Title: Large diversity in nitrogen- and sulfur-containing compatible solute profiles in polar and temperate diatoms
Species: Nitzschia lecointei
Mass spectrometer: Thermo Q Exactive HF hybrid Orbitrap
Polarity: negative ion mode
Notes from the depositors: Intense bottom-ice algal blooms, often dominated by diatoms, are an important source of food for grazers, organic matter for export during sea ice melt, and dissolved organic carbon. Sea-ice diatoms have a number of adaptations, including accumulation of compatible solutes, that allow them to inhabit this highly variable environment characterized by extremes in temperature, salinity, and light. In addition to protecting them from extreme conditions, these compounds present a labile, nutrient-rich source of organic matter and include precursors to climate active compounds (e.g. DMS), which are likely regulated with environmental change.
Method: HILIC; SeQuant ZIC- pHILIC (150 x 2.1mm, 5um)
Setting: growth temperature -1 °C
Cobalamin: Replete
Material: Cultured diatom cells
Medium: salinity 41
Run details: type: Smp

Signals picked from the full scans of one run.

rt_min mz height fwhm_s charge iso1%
3.44 248.973 3.8e7 406 - -
3.44 61.987 4.9e6 8 - -
3.47 106.040 7.0e6 2 1 4
3.47 109.040 1.4e6 6 - -
3.47 82.040 1.1e6 5 - -
3.47 107.035 1.0e6 6 - -
3.47 91.029 9.7e5 6 - -
3.47 92.024 8.1e5 4 - -
3.50 61.001 1.2e6 37 - -
3.57 61.001 7.7e5 7 - -
3.61 60.983 1.1e6 11 - -
3.70 116.927 1.4e6 35 - -
3.75 61.001 1.0e6 6 - -
3.84 60.983 1.1e6 15 - -
3.86 107.035 8.6e5 4 - -
3.86 82.040 8.0e5 4 - -
3.90 135.944 8.5e5 181 - -
3.98 209.949 1.0e7 28 1 13
3.98 248.894 8.9e5 16 - -
4.00 61.987 1.4e8 21 1 0
4.01 146.965 2.0e6 31 - -
4.03 60.983 1.2e6 16 - -
4.10 61.000 1.2e6 23 - -
4.10 61.996 1.0e6 476 - -
4.12 106.040 5.7e6 5 - -
4.12 83.024 1.6e6 4 - -
4.12 109.040 9.2e5 4 - -
4.12 91.029 7.7e5 5 - -
4.14 107.035 9.3e5 5 - -
4.20 60.983 1.1e6 20 - -
4.26 107.035 9.4e5 4 - -
4.41 106.040 4.1e6 7 - -
4.41 107.035 7.9e5 7 - -
4.43 179.087 2.6e6 38 - -
4.55 60.983 1.2e6 7 - -
4.60 106.040 6.6e6 4 - -
4.60 132.056 9.3e5 4 - -
4.66 60.967 7.7e5 19 - -
4.69 60.983 1.1e6 13 - -
4.72 106.040 6.2e6 4 1 6
4.72 107.035 1.2e6 6 - -
4.72 109.040 1.0e6 4 - -
4.72 91.029 8.8e5 6 - -
4.78 61.000 1.2e6 31 - -
4.92 61.987 5.3e6 18 - -
4.97 60.967 8.6e5 7 - -
5.06 106.040 9.0e6 4 - -
5.06 107.035 1.6e6 4 - -
5.06 132.056 1.1e6 4 - -
5.06 120.056 8.0e5 5 - -
5.13 61.001 8.4e5 5 - -
5.14 60.982 9.0e5 4 - -
5.19 83.024 2.1e6 12 - -
5.19 107.035 1.8e6 6 - -
5.19 109.040 1.6e6 4 - -
5.19 82.040 1.2e6 4 - -
5.19 61.001 1.2e6 41 - -
5.19 91.029 1.1e6 6 - -
5.19 132.056 1.0e6 6 - -
5.19 145.051 9.0e5 4 - -
5.19 65.013 7.5e5 6 - -
5.25 60.983 1.1e6 9 - -
5.25 60.967 1.1e6 6 - -
5.31 106.040 9.4e6 4 1 5
5.31 107.035 1.7e6 4 - -
5.31 132.056 1.1e6 4 - -
5.31 91.029 9.5e5 6 - -
5.34 61.987 5.2e6 16 - -
5.34 89.023 1.0e6 68 - -
5.45 134.046 1.2e6 21 1 8
5.51 61.987 5.0e6 6 - -
5.53 132.056 8.9e5 4 - -
5.60 106.040 5.2e6 4 - -
5.60 107.035 1.2e6 5 - -
5.63 61.987 5.2e6 5 - -
5.69 106.040 7.0e6 4 - -
5.69 132.056 7.8e5 5 - -
5.74 61.000 1.2e6 64 - -
5.79 60.983 9.4e5 9 - -
5.80 106.040 6.7e6 6 - -
5.80 61.987 5.0e6 9 - -
5.82 61.001 1.0e6 5 - -
5.88 106.040 8.9e6 5 1 6
5.88 107.035 1.8e6 6 - -
5.88 132.056 1.2e6 6 - -
5.88 120.056 9.1e5 5 - -
5.88 60.967 8.0e5 10 - -
5.90 61.987 4.9e6 7 - -
5.90 91.029 9.3e5 11 - -
5.90 109.040 9.0e5 13 - -
5.91 83.024 1.6e6 12 - -
5.91 82.040 8.4e5 4 - -
5.96 61.987 5.0e6 6 - -
5.96 60.983 9.6e5 7 - -
5.97 60.967 9.7e5 4 - -
6.02 106.040 8.6e6 5 1 5
6.02 109.040 1.2e6 5 - -
6.02 91.029 1.1e6 6 - -
6.02 107.035 1.0e6 6 - -
6.02 82.040 9.8e5 4 - -
